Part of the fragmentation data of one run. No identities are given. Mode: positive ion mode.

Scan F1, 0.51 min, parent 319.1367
Large: [319.1364]
Small: [201.0782]

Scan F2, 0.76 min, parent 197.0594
Large: [140.0458]
Medium: [182.0427]
Small: [141.0486, 112.0511]

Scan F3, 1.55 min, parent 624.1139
Large: [622.0292]
Medium: [540.0063]
Small: [558.0166, 477.9889, 475.9933, 455.9890, 447.0707, 413.9778, 393.9724, 385.0702]

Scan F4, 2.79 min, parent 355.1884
Large: [355.1882]
Medium: [150.0542]
Small: [324.1666, 249.0986, 207.0734, 163.0869, 152.0697, 134.0602, 130.0646, 127.0533]

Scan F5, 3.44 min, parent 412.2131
Large: [412.2126, 342.1702]
Medium: [392.1258, 276.1592, 273.1241, 206.1192, 137.0588]
Small: [387.0752, 343.1733, 255.1136]

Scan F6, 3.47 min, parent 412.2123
Large: [412.2122, 342.1714]
Medium: [276.1596, 206.1179, 137.0585]
Small: [344.1786, 343.1680, 273.1261, 234.1123, 207.1215]

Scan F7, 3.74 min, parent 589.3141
Large: [589.3133]
Medium: [587.3073, 586.8061, 586.3037, 133.0874]
Small: [586.0551, 564.2931, 558.0176, 329.1534, 89.0600]

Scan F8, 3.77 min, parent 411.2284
Large: [165.0783]
Medium: [411.2278, 166.0830, 164.0698]
Small: [396.2018, 393.2216, 301.0972, 246.1485]

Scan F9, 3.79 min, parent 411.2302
Large: [165.0782]
Medium: [411.2281, 164.0724]
Small: [275.1762, 246.1521, 166.0872, 137.0619]

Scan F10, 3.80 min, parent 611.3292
Large: [611.3268]
Medium: [609.3202, 608.8162, 608.3188]
Small: [437.2397, 393.2114, 275.1399, 261.1310, 133.0849, 89.0602]

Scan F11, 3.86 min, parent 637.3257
Large: [344.1732, 343.1681]
Medium: [637.3234, 634.3433, 633.8429, 512.2389, 469.2543, 345.1768]
Small: [470.2652, 180.1018]

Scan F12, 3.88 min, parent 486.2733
Large: [361.1882]
Medium: [486.2711, 362.1918]
Small: [363.1916, 360.1787, 345.1379, 344.1814, 343.1768, 182.0949, 180.1018]

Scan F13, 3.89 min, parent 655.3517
Large: [655.3519]
Medium: [653.3494, 652.8480, 652.3375, 133.0852]
Small: [481.2608, 437.2381, 393.2164, 180.1042, 89.0592]

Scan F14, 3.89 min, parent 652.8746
Large: [481.2625, 133.0854]

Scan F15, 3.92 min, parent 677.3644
Large: [677.3640, 377.1383]
Medium: [675.3588, 674.8547, 674.3610, 378.1476, 359.1326, 133.0884]
Small: [437.2355, 89.0590]

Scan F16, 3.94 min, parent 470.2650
Large: [470.2656, 345.1814]
Medium: [346.1849]
Small: [347.1869, 344.1744, 303.1705, 285.1602, 180.1020, 166.0868, 126.0909]

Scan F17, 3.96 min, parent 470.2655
Large: [470.2650, 345.1808]
Medium: [346.1850]
Small: [347.1875, 344.1745, 285.1602, 272.1514, 180.1020, 166.0872, 126.0922]

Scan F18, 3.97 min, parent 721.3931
Large: [721.3925]
Medium: [719.3832, 718.8819, 718.3835, 196.0955, 133.0860]
Small: [400.2262, 393.2046, 89.0608]

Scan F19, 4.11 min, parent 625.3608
Large: [622.0294]
Medium: [623.0322, 540.0071]
Small: [593.3336, 558.0176, 541.0097, 477.9909, 468.2497, 455.9863, 393.9719]

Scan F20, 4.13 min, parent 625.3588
Large: [622.0295]
Medium: [623.0325, 540.0068]
Small: [593.3337, 558.0167, 541.0093, 477.9898, 475.9933, 468.2509, 393.9725]

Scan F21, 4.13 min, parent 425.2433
Large: [425.2433, 289.1915]
Medium: [290.1967, 260.1668, 151.0766]
Small: [245.1316, 218.1157, 179.1108, 177.0930, 165.0799]

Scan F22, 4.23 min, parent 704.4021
Large: [180.1019]
Medium: [400.2263, 305.1853, 181.1059]
Small: [401.2239, 306.1944, 303.1680, 273.1197, 138.0956, 126.0942]

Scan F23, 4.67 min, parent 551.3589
Large: [551.3595, 426.2752, 301.1911, 300.1841]
Medium: [549.3467, 427.2779, 425.2637, 424.2605, 299.1764]
Small: [302.1950]

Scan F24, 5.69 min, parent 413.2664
Large: [413.2667, 411.2509]

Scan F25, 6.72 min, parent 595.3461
Large: [595.3464]
Small: [537.3339]

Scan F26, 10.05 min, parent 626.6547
Large: [624.0342, 623.0325]
Medium: [625.0309, 541.0059]
Small: [559.0240, 542.0140, 477.9901, 476.9901, 456.9914, 190.9016]

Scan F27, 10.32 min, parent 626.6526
Large: [624.0353, 623.0318]
Medium: [541.0114]
Small: [625.0342, 560.0206, 542.0029, 478.9986, 476.9903, 413.9792, 331.9535]

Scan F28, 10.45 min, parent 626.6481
Large: [624.0352, 623.0328]
Medium: [541.0117]
Small: [625.0311, 559.0176, 542.0084, 540.0049, 478.9830, 414.9744, 190.9025]

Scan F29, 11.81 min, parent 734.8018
Large: [226.9513]
Medium: [362.9283, 294.9385, 158.9640, 90.9769]
Small: [430.9190, 156.9895]

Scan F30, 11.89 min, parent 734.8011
Large: [226.9519]
Medium: [362.9282, 294.9383, 158.9646, 90.9766]
Small: [430.9120]

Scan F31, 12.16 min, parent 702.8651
Large: [226.9516]
Medium: [430.9141, 362.9258, 158.9655]
Small: [431.9193, 363.9240, 294.9407, 294.8717, 227.9557, 90.9775]

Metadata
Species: Homo sapiens
Instrument: impact
Material: feces
Clinical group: ulcerative colitis
Treatment: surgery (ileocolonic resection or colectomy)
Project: SEED Grants - IBD Fecal
Tags: GNPS, IBD, Fecal, Metabolomics
